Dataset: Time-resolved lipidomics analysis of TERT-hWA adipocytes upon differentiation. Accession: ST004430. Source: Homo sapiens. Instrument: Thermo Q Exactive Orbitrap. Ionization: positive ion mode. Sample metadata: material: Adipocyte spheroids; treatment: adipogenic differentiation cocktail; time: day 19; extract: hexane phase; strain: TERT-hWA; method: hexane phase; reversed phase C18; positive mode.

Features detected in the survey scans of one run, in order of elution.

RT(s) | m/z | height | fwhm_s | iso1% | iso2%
311 | 659.4819 | 4.8e4 | 54 | 123 | -
311 | 379.2822 | 3.6e4 | 81 | - | -
311 | 384.2077 | 2.8e4 | 32 | - | -
314 | 656.2266 | 2.0e5 | 14 | 52 | 36
314 | 527.4036 | 5.2e4 | 73 | - | -
314 | 505.3908 | 4.5e4 | 54 | - | -
314 | 612.5052 | 3.5e4 | 16 | - | -
314 | 299.1467 | 2.0e4 | 16 | - | -
316 | 403.3616 | 2.8e4 | 14 | - | -
316 | 370.3684 | 2.6e4 | 115 | - | -
319 | 593.4425 | 6.2e4 | 73 | 96 | -
319 | 615.4557 | 6.0e4 | 68 | 85 | -
319 | 568.4787 | 4.4e4 | 30 | - | -
319 | 432.2405 | 3.4e4 | 89 | - | -
319 | 360.8506 | 2.8e4 | 144 | - | -
319 | 284.2223 | 2.8e4 | 35 | - | -
319 | 550.8438 | 2.8e4 | 144 | - | -
319 | 265.1798 | 2.5e4 | 54 | - | -
322 | 549.4166 | 7.2e4 | 54 | - | -
322 | 406.3523 | 4.8e4 | 91 | - | -
322 | 418.8101 | 2.5e4 | 30 | - | -
324 | 310.3106 | 1.6e5 | 11 | - | -
324 | 328.3211 | 8.8e4 | 33 | - | -
324 | 416.8129 | 5.5e4 | 289 | - | -
324 | 524.4524 | 5.4e4 | 38 | - | -
324 | 334.2226 | 3.6e4 | 309 | - | -
324 | 464.3941 | 3.1e4 | 57 | - | -
324 | 329.3526 | 3.0e4 | 11 | - | -
324 | 262.2531 | 2.9e4 | 184 | - | -
324 | 563.8218 | 2.8e4 | 54 | - | -
324 | 274.1650 | 2.3e4 | 235 | - | -
327 | 571.4297 | 7.7e4 | 51 | 56 | -
327 | 340.3940 | 3.5e4 | 102 | - | -
327 | 295.2268 | 2.5e4 | 19 | - | -
330 | 549.9185 | 4.7e4 | 57 | - | -
330 | 340.9313 | 3.5e4 | 112 | - | -
330 | 310.9131 | 3.2e4 | 27 | - | -
333 | 391.2582 | 1.0e5 | 57 | - | -
333 | 480.4262 | 7.4e4 | 22 | - | -
333 | 478.3532 | 5.5e4 | 68 | - | -
333 | 527.9050 | 4.8e4 | 25 | - | -
333 | 286.2743 | 3.9e4 | 358 | - | -
333 | 492.8848 | 3.5e4 | 394 | - | -
333 | 276.2170 | 3.3e4 | 14 | - | -
333 | 251.1278 | 3.1e4 | 203 | - | -
333 | 391.3187 | 3.1e4 | 35 | - | -
333 | 672.5258 | 2.6e4 | 13 | - | -
335 | 422.3268 | 2.4e5 | 78 | 30 | -
335 | 436.3739 | 9.9e4 | 57 | - | -
335 | 871.5611 | 6.6e4 | 24 | - | -
335 | 413.2437 | 5.2e4 | 33 | - | -
335 | 413.2952 | 4.3e4 | 22 | - | -
335 | 824.5655 | 3.9e4 | 16 | - | -
335 | 502.4105 | 3.8e4 | 19 | - | -
335 | 363.9299 | 3.0e4 | 25 | - | -
335 | 672.7775 | 2.8e4 | 46 | - | -
335 | 552.3537 | 2.7e4 | 41 | - | -
338 | 436.3670 | 6.0e4 | 41 | - | -
338 | 451.3624 | 4.8e4 | 79 | - | -
338 | 536.1663 | 4.6e4 | 164 | - | -
338 | 429.2627 | 3.0e4 | 73 | - | -
338 | 324.2747 | 2.6e4 | 89 | - | -
341 | 426.8420 | 7.1e4 | 638 | - | -
341 | 391.3057 | 7.0e4 | 44 | - | -
341 | 356.9097 | 7.0e4 | 423 | - | -
341 | 377.3266 | 4.5e4 | 201 | - | -
341 | 483.3771 | 3.4e4 | 27 | - | -
341 | 337.3140 | 2.9e4 | 54 | - | -
341 | 288.2535 | 2.8e4 | 38 | - | -
344 | 458.4206 | 2.4e5 | 8 | - | -
344 | 430.3895 | 2.2e5 | 14 | - | -
344 | 591.4010 | 2.1e5 | 57 | - | -
344 | 301.2373 | 1.6e5 | 8 | - | -
344 | 851.5927 | 1.6e5 | 8 | 48 | -
344 | 434.3242 | 1.0e5 | 8 | - | -
344 | 424.8975 | 5.4e4 | 461 | - | -
344 | 533.3962 | 5.1e4 | 43 | - | -
344 | 292.8636 | 4.6e4 | 515 | - | -
344 | 371.1014 | 4.6e4 | 63 | - | -
344 | 267.1583 | 4.2e4 | 46 | - | -
344 | 436.8584 | 3.2e4 | 33 | - | -
344 | 381.3410 | 3.2e4 | 70 | - | -
344 | 552.7884 | 3.0e4 | 140 | - | -
344 | 535.4005 | 3.0e4 | 22 | - | -
344 | 390.7992 | 2.9e4 | 46 | - | -
346 | 420.3687 | 9.8e4 | 65 | - | -
346 | 561.4269 | 9.6e4 | 54 | - | -
346 | 468.8155 | 6.5e4 | 564 | - | -
346 | 362.3267 | 5.6e4 | 76 | - | -
346 | 348.8254 | 5.1e4 | 405 | - | -
346 | 346.2227 | 4.3e4 | 304 | - | -
346 | 484.8014 | 3.7e4 | 416 | - | -
346 | 482.8560 | 3.7e4 | 282 | - | -
346 | 392.7958 | 3.6e4 | 233 | - | -
346 | 360.8508 | 3.2e4 | 81 | - | -
346 | 319.2846 | 2.8e4 | 46 | - | -
346 | 299.2583 | 2.7e4 | 54 | - | -
346 | 579.4264 | 2.6e4 | 24 | - | -
346 | 266.8497 | 2.6e4 | 27 | - | -
346 | 479.3371 | 2.4e4 | 38 | - | -
349 | 290.8668 | 1.1e5 | 598 | - | -
349 | 405.3001 | 5.9e4 | 57 | - | -
349 | 568.3250 | 5.3e4 | 51 | - | -
349 | 462.1470 | 3.8e4 | 121 | - | -
349 | 280.0968 | 3.1e4 | 70 | - | -
352 | 490.3451 | 1.3e5 | 57 | - | -
352 | 592.4038 | 5.8e4 | 51 | - | -
352 | 583.2956 | 5.0e4 | 60 | - | -
352 | 1103.6233 | 4.7e4 | 14 | 86 | -
352 | 1131.6171 | 4.1e4 | 14 | - | -
352 | 406.7848 | 3.2e4 | 75 | - | -
352 | 274.1648 | 2.5e4 | 27 | - | -
354 | 478.1784 | 1.6e5 | 51 | 42 | 26
354 | 402.8248 | 6.9e4 | 580 | - | -
354 | 427.2823 | 4.1e4 | 49 | - | -
354 | 364.3059 | 2.9e4 | 16 | - | -
354 | 460.7833 | 2.7e4 | 185 | - | -
354 | 280.2484 | 2.4e4 | 32 | - | -
357 | 538.1453 | 1.9e5 | 38 | 44 | 28
357 | 567.3215 | 1.3e5 | 60 | - | -
357 | 449.3241 | 4.6e4 | 19 | - | -
360 | 518.3765 | 9.5e4 | 43 | - | -
360 | 955.5702 | 9.2e4 | 14 | - | -
360 | 298.3106 | 3.7e4 | 81 | - | -
360 | 831.5746 | 3.2e4 | 57 | - | -
362 | 522.3115 | 9.2e4 | 52 | 33 | -
362 | 478.4104 | 6.8e4 | 54 | - | -
362 | 934.6401 | 5.1e4 | 11 | - | -
362 | 504.3994 | 3.4e4 | 30 | - | -
365 | 519.3601 | 1.8e5 | 52 | 36 | -
365 | 546.4076 | 1.4e5 | 54 | 34 | -
365 | 532.3921 | 1.1e5 | 60 | - | -
365 | 328.2484 | 2.6e4 | 24 | - | -
368 | 730.2454 | 1.5e5 | 11 | 71 | -
368 | 990.6676 | 7.6e4 | 22 | 68 | -
368 | 491.3487 | 4.2e4 | 52 | - | -
368 | 332.9159 | 2.5e4 | 33 | - | -
371 | 983.5656 | 2.3e5 | 22 | 67 | 33
371 | 962.6348 | 1.6e5 | 22 | 71 | -
371 | 967.5913 | 1.1e5 | 19 | 58 | -
371 | 709.8256 | 2.9e4 | 38 | - | -
373 | 476.3523 | 2.0e5 | 11 | - | -
373 | 404.8216 | 2.6e4 | 22 | - | -
373 | 340.7935 | 2.5e4 | 22 | - | -
373 | 290.2327 | 2.5e4 | 22 | - | -
373 | 346.0096 | 2.4e4 | 32 | - | -
373 | 480.1577 | 2.0e4 | 13 | - | -
376 | 368.4253 | 2.2e5 | 99 | 25 | -
376 | 304.2121 | 2.8e4 | 72 | - | -
376 | 262.2531 | 2.8e4 | 45 | - | -
376 | 536.4527 | 2.7e4 | 27 | - | -
379 | 400.8279 | 7.7e4 | 848 | - | -
379 | 578.4214 | 6.0e4 | 11 | - | -
379 | 579.4249 | 3.8e4 | 13 | - | -
379 | 434.3847 | 2.5e4 | 19 | - | -
379 | 338.7966 | 2.5e4 | 13 | - | -
381 | 482.3246 | 3.2e4 | 27 | - | -
381 | 283.2259 | 2.2e4 | 37 | - | -
384 | 661.4656 | 5.8e4 | 19 | - | -
384 | 656.5100 | 5.7e4 | 16 | - | -
384 | 334.8372 | 4.5e4 | 480 | - | -
384 | 264.8526 | 2.3e4 | 40 | - | -
387 | 359.2542 | 5.8e4 | 477 | - | -
387 | 269.0746 | 5.4e4 | 432 | - | -
387 | 316.2485 | 3.7e4 | 78 | - | -
387 | 596.5105 | 3.2e4 | 11 | - | -
387 | 253.2162 | 2.8e4 | 43 | - | -
387 | 535.3992 | 2.7e4 | 27 | - | -
387 | 260.1940 | 2.6e4 | 16 | - | -
387 | 257.0999 | 2.4e4 | 51 | - | -
389 | 442.3318 | 2.4e5 | 13 | 34 | -
389 | 590.4335 | 2.4e5 | 11 | 47 | -
389 | 576.4182 | 2.1e5 | 11 | - | -
389 | 470.3635 | 1.9e5 | 13 | - | -
389 | 425.3054 | 1.5e5 | 13 | - | -
389 | 534.3715 | 1.4e5 | 8 | - | -
389 | 443.3044 | 6.0e4 | 43 | - | -
389 | 399.3472 | 3.2e4 | 32 | - | -
389 | 286.2014 | 2.8e4 | 78 | - | -
389 | 288.2535 | 2.8e4 | 29 | - | -
389 | 640.8344 | 2.7e4 | 42 | - | -
392 | 472.3190 | 2.5e5 | 11 | 43 | -
392 | 541.2849 | 2.1e5 | 11 | - | -
392 | 495.3950 | 8.8e4 | 11 | - | -
392 | 431.3162 | 3.1e4 | 19 | - | -
392 | 284.2222 | 3.0e4 | 91 | - | -
392 | 407.3339 | 2.7e4 | 29 | - | -
392 | 314.2326 | 2.5e4 | 24 | - | -
395 | 326.3419 | 1.6e5 | 58 | 25 | -
395 | 476.3738 | 4.7e4 | 21 | - | -
395 | 332.9157 | 2.9e4 | 35 | - | -
397 | 467.4000 | 6.9e4 | 24 | - | -
397 | 552.4836 | 4.2e4 | 21 | - | -
397 | 350.2175 | 3.1e4 | 43 | - | -
397 | 285.2426 | 2.7e4 | 45 | - | -
400 | 404.3314 | 1.3e5 | 11 | - | -
400 | 596.2235 | 6.3e4 | 11 | - | -
400 | 373.0696 | 3.2e4 | 70 | - | -
400 | 295.2267 | 2.9e4 | 78 | - | -
400 | 278.2692 | 2.9e4 | 48 | - | -
